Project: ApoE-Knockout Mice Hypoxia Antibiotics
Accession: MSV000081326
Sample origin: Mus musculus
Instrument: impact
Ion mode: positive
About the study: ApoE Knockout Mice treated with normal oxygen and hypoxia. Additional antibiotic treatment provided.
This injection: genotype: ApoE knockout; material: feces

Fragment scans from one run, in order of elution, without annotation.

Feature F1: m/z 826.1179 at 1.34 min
653.1952|0.03 625.0599|0.03 624.0359|0.03 623.0324|0.17 622.0282|1.00 568.2238|0.03 539.9999|0.04 503.6031|0.03 475.9964|0.03 437.9631|0.03 403.2122|0.03 395.9595|0.03 375.1169|0.03 304.1222|0.03 299.1247|0.03 295.1326|0.03 206.1002|0.07 205.0985|0.12 205.0574|0.03 189.0742|0.08 188.0703|0.32 146.0577|0.05

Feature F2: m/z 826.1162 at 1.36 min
737.1480|0.03 722.8579|0.03 638.1668|0.04 637.2717|0.03 624.0248|0.03 623.0283|0.21 622.0284|1.00 621.8691|0.03 566.1086|0.03 559.0050|0.03 540.0089|0.07 461.5303|0.03 436.9926|0.03 205.0978|0.13 205.0060|0.03 189.0742|0.08 188.0705|0.58 170.0513|0.03 160.9575|0.03 159.0920|0.04 147.0643|0.03 146.0593|0.11

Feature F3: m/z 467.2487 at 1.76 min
467.2489|1.00 425.2345|0.19 363.2068|0.16 362.2074|0.24 340.1634|0.14 323.1341|0.13 318.2189|0.27 306.1086|0.22 281.1226|0.13 243.1303|0.14 242.1501|0.26 236.1035|0.22 226.1206|0.17 209.1357|0.14 201.1235|0.16 195.0765|0.17 191.1196|0.19 136.0760|0.29 130.0879|0.14 129.1018|0.31 120.0781|0.14 115.0848|0.13

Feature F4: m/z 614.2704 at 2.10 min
498.2859|0.04 481.2795|0.06 480.2745|0.16 464.2661|0.10 463.2689|0.32 462.2661|1.00 352.1547|0.03 338.2556|0.12 337.2511|0.43 320.2447|0.04 319.2401|0.12 241.1946|0.03 228.1466|0.03 227.1812|0.04 227.1438|0.11 213.1619|0.05 209.1328|0.05 208.0632|0.12 199.1465|0.05 173.1294|0.03 159.1161|0.03 126.0217|0.11

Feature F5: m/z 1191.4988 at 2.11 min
1112.5433|0.06 1111.5438|0.11 1093.5305|0.05 1033.5883|0.03 1032.5935|0.07 1031.5853|0.14 1015.5778|0.04 1014.5811|0.08 1013.5747|0.14 517.3028|0.05 516.2955|0.14 500.2894|0.06 499.2904|0.17 498.2859|0.70 482.2786|0.07 481.2789|0.17 480.2765|0.65 464.2650|0.07 463.2697|0.34 462.2665|1.00 338.2564|0.03 337.2528|0.13

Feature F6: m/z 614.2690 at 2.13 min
520.2695|0.04 498.2852|0.06 481.2798|0.09 480.2763|0.25 464.2650|0.10 463.2697|0.37 462.2655|1.00 338.2567|0.12 337.2522|0.49 320.2444|0.04 319.2403|0.14 300.1235|0.03 241.1589|0.03 229.1587|0.04 227.1789|0.08 227.1429|0.13 225.1615|0.04 213.1624|0.08 209.1329|0.06 208.0637|0.09 159.1165|0.04 126.0220|0.16

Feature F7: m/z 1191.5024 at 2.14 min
1112.5471|0.06 1111.5450|0.08 1033.5869|0.05 1032.5859|0.05 1031.5822|0.11 1015.5840|0.05 1014.5853|0.10 1013.5752|0.22 517.3050|0.04 516.2930|0.17 500.2864|0.07 499.2913|0.21 498.2875|0.65 482.2753|0.06 481.2798|0.20 480.2772|0.66 464.2693|0.16 463.2715|0.37 463.1993|0.04 462.2658|1.00 338.2547|0.07 337.2516|0.13

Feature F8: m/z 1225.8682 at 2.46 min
819.5873|0.01 818.5866|0.01 817.5765|0.03 409.2936|0.01 392.2859|0.04 391.2820|0.13 375.2794|0.03 374.2767|0.25 373.2731|1.00 357.2688|0.02 356.2656|0.14 355.2627|0.53 338.2538|0.01 337.2525|0.06 319.2374|0.01 173.1323|0.01 159.1160|0.02

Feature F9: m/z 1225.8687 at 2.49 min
817.5756|0.08 815.5623|0.12 814.5500|0.28 813.5482|0.20 408.2841|0.11 407.2793|0.09 391.2744|0.24 390.2726|0.60 389.2677|0.93 375.2800|0.10 374.2755|0.28 373.2718|0.56 372.2605|0.27 371.2569|0.56 356.2609|0.12 355.2595|0.40 354.2519|0.48 353.2474|1.00 336.2415|0.12 335.2310|0.14 271.1701|0.09 245.1541|0.18

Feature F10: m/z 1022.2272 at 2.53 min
818.5820|0.03 817.5787|0.03 393.2903|0.03 392.2865|0.17 391.2835|0.60 375.2794|0.03 374.2764|0.26 373.2733|1.00 357.2687|0.02 356.2659|0.21 355.2630|0.69 345.2771|0.01 343.2626|0.02 338.2551|0.03 337.2519|0.09 319.2408|0.02 173.1324|0.02 161.1314|0.02 159.1166|0.04 145.1013|0.01

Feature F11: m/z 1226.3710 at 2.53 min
819.5757|0.02 818.5800|0.04 817.5784|0.08 799.5628|0.01 407.2806|0.02 393.2904|0.04 392.2868|0.21 391.2827|0.73 389.2677|0.03 375.2790|0.05 374.2763|0.36 373.2733|1.00 371.2577|0.03 357.2702|0.03 356.2662|0.20 355.2627|0.62 353.2465|0.02 343.2593|0.02 338.2581|0.02 337.2531|0.09 191.1406|0.02 159.1170|0.03

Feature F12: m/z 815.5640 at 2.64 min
391.2799|0.01 390.2712|0.04 389.2679|0.14 375.2787|0.01 374.2758|0.09 373.2733|0.44 372.2592|0.02 371.2572|0.07 357.2685|0.03 356.2659|0.23 355.2629|1.00 354.2498|0.02 353.2472|0.06 338.2549|0.01 337.2514|0.04 335.2357|0.02 319.2403|0.02 261.1843|0.01 247.1678|0.02 245.1531|0.03 213.1632|0.02 159.1167|0.02

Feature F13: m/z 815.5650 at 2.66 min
407.2752|0.06 391.2799|0.06 389.2711|0.12 374.2763|0.12 373.2710|0.46 371.2564|0.16 357.2730|0.05 356.2636|0.27 355.2615|1.00 353.2494|0.18 337.2484|0.09 335.2338|0.07 245.1555|0.07 227.1460|0.05 219.1639|0.05 213.1631|0.07 205.0681|0.06 187.0560|0.07 184.0720|0.12 167.1063|0.06 159.1169|0.05 159.0885|0.05

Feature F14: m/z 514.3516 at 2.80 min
514.3510|1.00 512.3326|0.06 511.3171|0.04 498.3532|0.03 498.3068|0.04 497.3171|0.05 484.3444|0.07 453.2086|0.03 449.2528|0.05 393.1160|0.04 392.1232|0.07 366.1170|0.03 365.1367|0.08 347.2208|0.03 347.1269|0.06 274.1531|0.03 189.1647|0.03 180.1012|0.11 163.1452|0.04 151.0733|0.04 147.1155|0.06 135.1130|0.03

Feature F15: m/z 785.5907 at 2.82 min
783.4504|0.08 422.2453|0.07 393.2978|0.07 392.2815|0.11 391.2833|0.15 374.2794|0.13 373.2759|0.27 358.2797|0.13 357.2773|0.64 356.2648|0.16 355.2627|0.33 340.2676|0.08 339.2654|0.09 337.2489|0.15 327.2671|0.16 247.1726|0.07 189.1626|0.07 185.0765|0.13 184.0734|1.00 161.1355|0.08 135.1180|0.08 121.0995|0.12

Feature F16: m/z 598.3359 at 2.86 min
596.3316|0.06 536.5139|0.06 341.1430|0.06 337.2447|0.07 300.1381|0.05 274.1138|0.05 243.1697|0.05 236.1698|0.07 219.1355|0.08 217.1380|0.05 208.0622|0.50 199.1478|0.07 190.0497|0.37 184.0712|0.06 180.0993|0.15 163.0584|0.11 162.0551|1.00 161.0584|0.09 132.0803|0.07 113.0883|0.05 109.1026|0.05 106.0767|0.06

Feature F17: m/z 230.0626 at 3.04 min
230.0606|0.68 223.1125|0.10 203.0385|0.17 202.0303|1.00 186.0864|0.09 186.0351|0.10 185.0263|0.13 184.0753|0.10 174.0365|0.32 170.0562|0.13 169.0514|0.82 159.0621|0.10 158.0592|0.35 157.1053|0.14 147.0263|0.14 142.0681|0.11 130.0671|0.14 130.0313|0.32 129.0719|0.09 95.0865|0.09 93.0662|0.10 89.0436|0.09

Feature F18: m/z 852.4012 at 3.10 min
694.8287|0.03 686.9773|0.03 664.5991|0.03 462.2559|0.05 441.2569|0.05 440.2750|0.04 439.1868|0.06 438.1969|0.40 438.1375|0.03 437.1924|1.00 436.3201|0.03 434.2177|0.03 384.1767|0.04 365.1512|0.03 311.1846|0.03 300.3038|0.03 299.2563|0.16 247.0763|0.03 229.1897|0.03 200.1031|0.03 146.0644|0.04 120.0734|0.03

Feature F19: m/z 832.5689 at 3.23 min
443.3161|0.02 443.2350|0.01 442.2790|0.03 441.2798|0.12 440.2762|0.61 436.2018|0.01 424.2718|0.01 423.2701|0.04 422.2647|0.18 380.2300|0.02 379.2251|0.11 357.2753|0.03 301.2648|0.03 300.2611|0.20 299.2578|1.00 269.2670|0.02 268.2621|0.08 219.1413|0.02 216.0638|0.06 184.0742|0.03 155.0110|0.02 142.0262|0.01

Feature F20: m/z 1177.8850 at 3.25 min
786.5938|0.03 785.5905|0.06 767.5833|0.01 393.2975|0.01 376.2922|0.03 375.2883|0.12 359.2853|0.03 358.2820|0.21 357.2794|1.00 340.2705|0.01 339.2685|0.05 243.2106|0.01 215.1783|0.01 195.1371|0.01

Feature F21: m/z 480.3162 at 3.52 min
480.3145|1.00 408.7331|0.05 255.2172|0.05 231.1795|0.06 205.1209|0.07 201.1297|0.06 199.1450|0.07 175.1528|0.07 173.1336|0.07 165.1173|0.08 159.1172|0.06 151.0716|0.07 150.1383|0.07 149.1350|0.05 149.0964|0.11 147.1197|0.11 137.1157|0.06 119.0883|0.10 110.0783|0.09 109.0991|0.08 104.1060|0.13 83.0866|0.05

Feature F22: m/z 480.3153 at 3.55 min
480.3185|1.00 463.2807|0.37 429.3326|0.29 412.3281|0.52 411.3281|0.33 364.1406|0.27 319.2229|0.29 285.2420|0.36 272.1706|0.27 221.1397|0.39 211.2138|0.35 189.1637|0.31 185.1319|0.39 166.0577|0.28 165.0431|0.30 159.1212|0.53 153.1050|0.32 149.0943|0.85 147.1186|0.40 145.1019|0.37 134.1050|0.29 107.0510|0.27

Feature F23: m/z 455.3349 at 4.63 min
455.3333|1.00 439.3208|0.14 393.3170|0.11 245.1555|0.13 227.1817|0.11 204.1516|0.11 203.1818|0.11 203.1431|0.12 201.1642|0.12 199.1491|0.20 189.1673|0.13 177.1628|0.18 171.1164|0.16 161.1317|0.14 160.1161|0.11 149.1329|0.16 147.1158|0.21 135.1168|0.12 133.1027|0.22 119.0878|0.16 115.0374|0.18 95.0834|0.20

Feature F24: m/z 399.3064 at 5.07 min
399.3089|1.00 397.2825|0.09 353.9570|0.07 337.2055|0.07 330.3782|0.06 321.1949|0.07 307.1443|0.07 306.2828|0.07 265.9545|0.07 241.2021|0.07 231.2039|0.07 217.1083|0.07 202.1213|0.08 188.0993|0.07 184.0778|0.07 149.0762|0.07 146.0645|0.07 133.0976|0.07 129.0759|0.08 125.0000|0.07 119.0868|0.06 107.0868|0.12

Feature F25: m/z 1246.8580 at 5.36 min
808.5812|0.13 807.5630|0.06 806.5624|0.23 805.5527|0.43 804.5529|1.00 783.5788|0.08 781.5650|0.09 780.5546|0.10 747.4982|0.19 746.4859|0.26 745.4725|0.27 624.4892|0.08 623.4913|0.13 622.4791|0.08 621.4857|0.19 367.1390|0.07 366.1370|0.09 204.0871|0.07 186.0792|0.08 184.0721|0.12 146.9812|0.11 86.0971|0.10

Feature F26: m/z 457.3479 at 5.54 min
457.3497|1.00 318.2225|0.05 242.9341|0.05 229.9341|0.05 220.1837|0.03 219.1731|0.10 203.1433|0.05 189.0776|0.06 187.1181|0.05 184.0776|0.03 173.1296|0.05 173.0981|0.05 163.1145|0.04 161.0976|0.04 159.1187|0.06 133.0978|0.05 124.0445|0.05 101.9300|0.05

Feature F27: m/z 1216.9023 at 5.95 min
810.5834|0.10 783.5713|0.09 782.5649|0.12 780.5417|0.09 758.5484|0.09 756.5382|0.17 755.5377|0.35 754.5291|1.00 696.4650|0.23 695.4608|0.32 695.3997|0.15 572.4752|0.16 571.4711|0.31 551.4835|0.08 549.4905|0.17 366.1432|0.14 204.0935|0.08 184.0749|0.15 146.9828|0.35 138.0500|0.10 86.1013|0.09 84.0442|0.08

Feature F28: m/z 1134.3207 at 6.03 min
806.5662|0.10 804.5465|0.09 783.5648|0.10 782.5688|0.13 781.5565|0.11 780.5417|0.12 761.5649|0.07 760.6452|0.08 755.5392|0.27 754.5360|0.37 733.5605|0.09 732.5518|0.16 729.5245|0.09 721.4841|0.07 695.4565|0.12 621.4825|0.07 597.4731|0.10 571.4753|0.13 549.4850|0.08 184.0722|1.00 164.9924|0.07 146.9837|0.30

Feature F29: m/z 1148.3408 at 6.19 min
804.5524|0.06 783.5673|0.06 782.5687|0.10 781.5522|0.06 780.5481|0.23 758.5627|0.05 756.5412|0.06 755.5344|0.24 754.5336|0.39 745.4838|0.06 723.4938|0.06 722.4807|0.08 721.4744|0.14 696.4612|0.10 695.4604|0.10 597.4866|0.07 572.4742|0.06 571.4738|0.08 198.0894|0.08 185.0773|0.11 184.0734|1.00 146.9813|0.25

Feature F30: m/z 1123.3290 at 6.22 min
782.5612|0.08 781.5551|0.05 780.5545|0.12 760.5615|0.06 759.5716|0.07 756.5400|0.07 755.5462|0.20 754.5353|0.38 745.4714|0.06 733.5564|0.09 732.5509|0.15 722.4850|0.06 697.4651|0.08 695.4609|0.09 599.5045|0.06 571.4754|0.13 239.2360|0.07 186.0805|0.07 185.0771|0.14 184.0738|1.00 146.9829|0.10 86.1013|0.06

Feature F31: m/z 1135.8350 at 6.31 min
783.5676|0.08 782.5623|0.07 781.5554|0.13 780.5486|0.19 760.5809|0.07 759.5723|0.08 758.5541|0.06 756.5422|0.09 755.5437|0.11 754.5356|0.20 733.5564|0.06 732.5510|0.08 723.4938|0.05 721.4775|0.06 696.4705|0.07 695.4617|0.07 572.4689|0.08 571.4742|0.06 185.0758|0.09 184.0727|1.00 146.9823|0.15 86.0957|0.11

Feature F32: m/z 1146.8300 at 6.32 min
808.5831|0.09 783.5746|0.15 782.5602|0.18 781.5544|0.16 780.5518|0.31 759.5632|0.08 758.5721|0.10 756.5479|0.13 755.5394|0.18 754.5318|0.30 724.4871|0.07 723.4922|0.08 722.4812|0.12 721.4801|0.10 696.4691|0.11 695.4536|0.14 597.4852|0.07 185.0799|0.08 184.0729|1.00 164.9926|0.07 146.9822|0.23 125.0023|0.06

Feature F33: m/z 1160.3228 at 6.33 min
811.6100|0.07 809.5927|0.07 808.5811|0.07 806.5686|0.10 804.5488|0.12 783.5729|0.17 782.5641|0.21 781.5549|0.25 780.5472|0.27 758.5619|0.10 755.5426|0.12 754.5317|0.22 723.4973|0.09 722.4820|0.10 721.4863|0.14 598.4949|0.07 597.4858|0.09 575.4925|0.07 496.3458|0.07 185.0740|0.13 184.0738|1.00 146.9821|0.37

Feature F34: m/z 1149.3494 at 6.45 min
783.5685|0.07 782.5602|0.15 781.5524|0.15 780.5518|0.24 760.5850|0.04 759.5623|0.09 758.5707|0.16 755.5381|0.04 754.5376|0.17 723.4824|0.06 722.4739|0.05 721.4745|0.13 695.4651|0.06 598.4911|0.05 597.4832|0.12 576.5168|0.04 571.4644|0.04 198.0889|0.04 186.0813|0.03 185.0768|0.11 184.0731|1.00 146.9829|0.18

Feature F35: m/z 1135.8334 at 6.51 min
783.5649|0.03 782.5576|0.07 781.5538|0.10 780.5521|0.13 760.5831|0.06 758.5667|0.08 755.5383|0.08 754.5323|0.13 733.5545|0.06 732.5612|0.07 722.4816|0.05 721.4723|0.04 695.4594|0.03 599.5137|0.04 598.4911|0.04 597.4818|0.05 571.4699|0.04 186.0778|0.04 185.0756|0.05 184.0733|1.00 146.9812|0.13 86.0972|0.05

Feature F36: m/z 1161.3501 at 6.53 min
810.5961|0.08 806.5639|0.05 784.5854|0.05 783.5712|0.10 782.5656|0.20 781.5512|0.19 780.5493|0.43 759.5716|0.06 758.5731|0.16 755.5460|0.06 754.5345|0.09 722.4783|0.05 721.4830|0.12 599.4658|0.05 598.4918|0.08 597.4803|0.12 577.5134|0.05 198.0898|0.05 185.0779|0.07 184.0735|1.00 146.9826|0.30 86.0956|0.09

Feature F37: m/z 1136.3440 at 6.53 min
783.5573|0.04 782.5670|0.06 781.5510|0.09 780.5502|0.16 759.5779|0.05 758.5675|0.11 756.5491|0.03 755.5397|0.14 754.5280|0.15 734.5486|0.04 733.5593|0.08 732.5573|0.07 723.4846|0.03 722.4750|0.07 721.4755|0.07 695.4669|0.05 597.4852|0.06 572.4755|0.03 185.0773|0.13 184.0726|1.00 184.0308|0.03 146.9816|0.14

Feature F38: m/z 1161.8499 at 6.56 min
810.5938|0.05 808.5867|0.06 806.5599|0.04 804.5593|0.04 784.5858|0.06 783.5768|0.05 782.5621|0.23 781.5514|0.12 780.5493|0.33 760.5740|0.04 758.5657|0.07 754.5346|0.09 747.4872|0.03 723.4801|0.04 722.4889|0.04 721.4769|0.10 599.5073|0.06 598.4894|0.07 597.4842|0.10 185.0791|0.07 184.0732|1.00 146.9810|0.16

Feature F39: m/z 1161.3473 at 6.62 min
808.5673|0.07 806.5718|0.07 784.5607|0.06 782.5624|0.25 781.5579|0.23 780.5490|0.53 760.5909|0.09 759.5700|0.15 758.5687|0.14 754.5322|0.08 723.4918|0.13 722.4793|0.08 721.4752|0.19 600.4958|0.06 599.4939|0.06 598.4888|0.10 597.4869|0.17 576.5057|0.08 575.4992|0.07 185.0767|0.09 184.0734|1.00 146.9817|0.28

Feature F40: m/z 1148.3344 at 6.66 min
783.5661|0.04 782.5646|0.10 781.5522|0.18 780.5510|0.30 772.6038|0.02 761.5849|0.03 760.5784|0.06 759.5684|0.08 758.5697|0.13 754.5229|0.04 723.4879|0.04 722.4789|0.04 721.4778|0.09 695.4634|0.02 599.4948|0.03 598.4824|0.04 597.4848|0.05 575.5031|0.03 185.0745|0.08 184.0736|1.00 146.9815|0.10 124.9989|0.03

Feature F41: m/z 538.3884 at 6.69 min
522.5181|0.07 522.3568|0.10 401.2880|0.33 400.2837|1.00 384.2468|0.10 382.2780|0.18 373.2609|0.18 372.2472|0.24 357.2309|0.07 356.2196|0.13 286.2188|0.14 284.2966|0.15 275.1570|0.10 259.1874|0.11 258.1839|0.86 243.1630|0.09 242.1542|0.07 230.1581|0.11 218.1536|0.09 217.1451|0.08 202.1232|0.13 198.1333|0.08

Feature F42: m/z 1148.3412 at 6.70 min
783.5663|0.03 782.5610|0.13 781.5502|0.12 780.5514|0.27 761.5892|0.03 760.5816|0.06 759.5715|0.11 758.5637|0.18 755.5435|0.03 754.5367|0.04 732.5511|0.03 724.4916|0.03 723.4911|0.03 722.4801|0.05 721.4748|0.13 599.5021|0.04 597.4858|0.10 575.5060|0.03 198.0887|0.03 185.0766|0.08 184.0734|1.00 146.9819|0.11

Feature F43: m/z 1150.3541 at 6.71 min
783.5687|0.03 782.5617|0.09 781.5540|0.11 780.5490|0.26 773.5793|0.02 761.5867|0.03 760.5761|0.04 759.5698|0.08 758.5694|0.17 754.5236|0.04 723.4899|0.04 722.4772|0.05 721.4761|0.06 598.4775|0.05 597.4821|0.05 577.5104|0.02 575.4979|0.04 198.0913|0.02 186.0796|0.03 185.0763|0.07 184.0733|1.00 146.9838|0.08

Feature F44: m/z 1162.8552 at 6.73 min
811.5953|0.03 810.5982|0.04 808.5769|0.05 806.5704|0.04 784.5803|0.05 783.5675|0.12 782.5646|0.17 781.5499|0.09 780.5477|0.30 780.4506|0.04 760.5673|0.04 759.5704|0.03 758.5677|0.08 722.4782|0.05 721.4774|0.09 598.4825|0.05 597.4795|0.11 185.0734|0.05 184.0731|1.00 164.9923|0.05 146.9813|0.18 104.1067|0.03

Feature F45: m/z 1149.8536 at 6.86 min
783.5777|0.06 782.5704|0.10 781.5541|0.14 780.5490|0.26 761.5902|0.03 760.5851|0.08 759.5684|0.07 758.5711|0.10 758.4946|0.04 754.5420|0.04 724.4847|0.03 723.4906|0.04 721.4830|0.14 598.4895|0.04 598.4541|0.03 597.4833|0.06 575.5058|0.03 465.2349|0.03 198.0899|0.04 185.0773|0.12 184.0738|1.00 146.9805|0.12

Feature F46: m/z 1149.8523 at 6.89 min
784.5651|0.04 782.5648|0.12 781.5522|0.21 780.5492|0.27 780.4537|0.04 761.5863|0.03 760.5855|0.07 759.5757|0.09 758.5618|0.22 723.4843|0.06 723.4332|0.03 722.4760|0.04 721.4793|0.10 599.4979|0.05 597.4921|0.11 577.5193|0.05 186.0779|0.05 185.0782|0.07 184.0738|1.00 146.9820|0.11 109.1048|0.03 86.1001|0.04

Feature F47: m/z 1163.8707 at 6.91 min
810.6032|0.05 808.5792|0.05 806.5586|0.08 788.6194|0.05 785.5938|0.05 784.5761|0.07 783.5717|0.07 782.5608|0.14 781.5588|0.13 780.5500|0.25 760.5822|0.05 759.5740|0.06 758.5663|0.08 722.4860|0.07 721.4713|0.10 600.5065|0.05 597.4800|0.08 576.5032|0.05 186.0777|0.05 185.0768|0.06 184.0730|1.00 146.9818|0.17

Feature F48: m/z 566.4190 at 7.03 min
402.2863|0.04 401.2856|0.18 400.2826|0.66 385.2616|0.03 384.2544|0.05 383.2763|0.04 382.2649|0.04 372.2401|0.03 371.2367|0.04 287.2206|0.36 286.2155|1.00 270.1931|0.03 243.1580|0.03 231.1566|0.03 230.1550|0.12 229.1453|0.04 228.1377|0.13 218.1471|0.08 217.1466|0.12 202.1209|0.03 188.1084|0.04 187.1316|0.04

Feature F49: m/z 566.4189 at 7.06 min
468.3972|0.07 429.3303|0.07 428.3118|0.22 402.3008|0.12 401.2922|0.25 400.2815|0.54 384.2485|0.09 356.2226|0.11 310.3074|0.08 300.2834|0.09 287.2206|0.19 287.1564|0.07 286.2157|1.00 282.2760|0.11 272.0163|0.09 270.1823|0.09 258.1874|0.07 244.1693|0.12 242.1186|0.08 231.1739|0.08 230.1530|0.12 228.1393|0.10

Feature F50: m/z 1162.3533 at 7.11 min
810.5842|0.08 808.5785|0.09 806.5529|0.21 785.5889|0.07 784.5776|0.11 783.5660|0.18 782.5566|0.24 781.5523|0.22 780.5526|0.44 761.5895|0.10 760.5765|0.08 759.5834|0.08 758.5667|0.14 723.4716|0.09 721.4813|0.26 598.4896|0.06 597.4864|0.13 575.5057|0.08 185.0759|0.07 184.0728|1.00 169.2138|0.07 146.9839|0.28

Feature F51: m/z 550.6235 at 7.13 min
550.6279|1.00 547.3393|0.08 308.2623|0.08 300.2931|0.08 300.2725|0.09 300.2353|0.08 298.3416|0.06 282.2739|0.06 280.3091|0.10 268.3030|0.06 268.2546|0.06 264.2621|0.09 238.2086|0.10 235.0961|0.10 229.1437|0.08 185.1403|0.08 167.0732|0.08 162.0714|0.09 133.0909|0.09 123.0817|0.10 107.0904|0.09

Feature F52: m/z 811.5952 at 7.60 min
811.5840|0.04 809.5829|0.06 807.5693|0.05 751.5220|0.09 749.4965|0.05 748.5084|0.04 628.5174|0.04 627.5385|0.08 626.5204|0.06 625.5090|0.12 622.3802|0.04 605.5626|0.06 604.5350|0.04 603.5397|0.04 603.5032|0.05 505.3460|0.04 185.0798|0.07 184.0730|1.00 146.9828|0.22 125.0040|0.07 97.0658|0.04 95.0886|0.04
